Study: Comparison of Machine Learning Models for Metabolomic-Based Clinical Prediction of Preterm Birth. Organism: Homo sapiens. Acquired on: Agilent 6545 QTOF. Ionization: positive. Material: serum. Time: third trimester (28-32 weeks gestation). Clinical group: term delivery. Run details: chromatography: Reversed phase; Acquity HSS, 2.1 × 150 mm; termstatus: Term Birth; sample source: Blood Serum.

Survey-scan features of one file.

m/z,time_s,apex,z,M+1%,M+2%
157.083,43,1.2e3,-,-,-
91.014,45,5.0e3,1,14,19
73.532,45,3.2e3,-,-,-
126.999,45,2.1e3,-,-,-
66.018,45,2.1e3,-,-,-
68.982,45,1.5e3,-,-,-
168.025,45,1.4e3,-,-,-
82.014,45,1.0e3,-,-,-
223.988,45,8.9e2,-,-,-
149.953,45,8.3e2,-,-,-
130.086,46,3.8e3,-,-,-
133.097,46,2.2e3,-,-,-
116.071,46,2.1e3,-,-,-
309.164,46,1.4e3,-,-,-
146.081,46,7.6e2,-,-,-
168.077,46,5.9e3,-,-,-
220.934,46,8.3e2,-,-,-
310.186,46,8.2e2,-,-,-
169.095,47,1.7e3,-,-,-
204.957,47,1.5e3,-,-,-
288.920,47,7.3e2,-,-,-
156.077,47,3.1e3,-,-,-
272.943,47,1.9e3,-,-,-
340.930,47,9.6e2,-,-,-
408.917,47,8.8e2,-,-,-
110.071,47,7.3e2,-,-,-
355.056,48,7.3e2,-,-,-
189.160,48,2.7e3,-,-,-
327.050,48,2.6e3,-,-,-
177.060,48,1.4e3,-,-,-
287.069,48,1.0e3,-,-,-
259.063,48,9.2e2,-,-,-
106.950,49,8.9e2,-,-,-
310.911,49,8.5e2,-,-,-
906.823,49,5.5e3,1,8,-
974.810,49,3.0e3,1,13,-
378.898,49,1.6e3,-,-,-
668.867,49,1.6e3,-,-,-
736.855,49,1.6e3,-,-,-
200.040,49,1.3e3,-,-,-
446.885,49,1.3e3,-,-,-
804.842,49,1.2e3,-,-,-
600.879,49,1.0e3,-,-,-
940.815,49,9.4e2,-,-,-
872.829,49,8.9e2,-,-,-
582.860,49,7.4e2,-,-,-
448.177,50,1.9e3,-,-,-
174.937,50,8.3e2,-,-,-
650.848,50,7.5e2,-,-,-
454.202,50,1.8e3,-,-,-
416.065,50,5.3e3,1,9,-
221.018,50,3.8e3,-,-,-
488.870,50,3.4e3,-,-,-
556.858,50,3.0e3,-,-,-
624.845,50,3.0e3,-,-,-
692.833,50,2.7e3,-,-,-
760.819,50,2.1e3,-,-,-
422.880,50,1.4e3,-,-,-
490.867,50,9.7e2,-,-,-
420.883,51,5.3e3,-,-,-
605.180,51,4.7e3,-,-,-
352.896,51,4.3e3,-,-,-
478.842,51,1.6e3,-,-,-
284.909,51,1.5e3,-,-,-
232.896,51,1.5e3,-,-,-
614.816,51,1.4e3,-,-,-
546.829,51,1.3e3,-,-,-
354.893,51,1.1e3,-,-,-
682.803,51,1.1e3,-,-,-
553.166,51,9.2e2,-,-,-
476.183,51,9.0e2,-,-,-
552.039,51,8.5e2,-,-,-
548.825,51,8.4e2,-,-,-
484.052,51,2.2e3,1,12,-
410.854,51,1.9e3,-,-,-
191.040,51,1.7e3,-,-,-
412.851,51,1.3e3,-,-,-
344.864,51,9.3e2,-,-,-
480.839,51,8.2e2,-,-,-
342.867,51,1.3e3,-,-,-
402.823,51,8.6e2,-,-,-
274.880,52,1.1e3,-,-,-
364.052,52,1.0e3,-,-,-
400.826,52,9.5e2,-,-,-
208.891,52,1.8e3,-,-,-
317.157,52,8.2e2,-,-,-
206.893,53,3.4e3,-,-,-
266.849,53,9.3e2,-,-,-
392.794,53,7.4e2,-,-,-
264.851,53,1.1e3,-,-,-
60.080,53,7.5e2,-,-,-
383.114,54,3.4e3,1,16,-
219.026,54,1.8e3,-,-,-
164.127,54,9.2e2,-,-,-
90.091,54,4.3e3,-,-,-
254.823,54,3.3e3,-,-,-
193.155,54,3.1e3,-,-,-
156.042,54,2.2e3,-,-,-
372.736,54,1.9e3,-,-,-
312.781,54,1.2e3,-,-,-
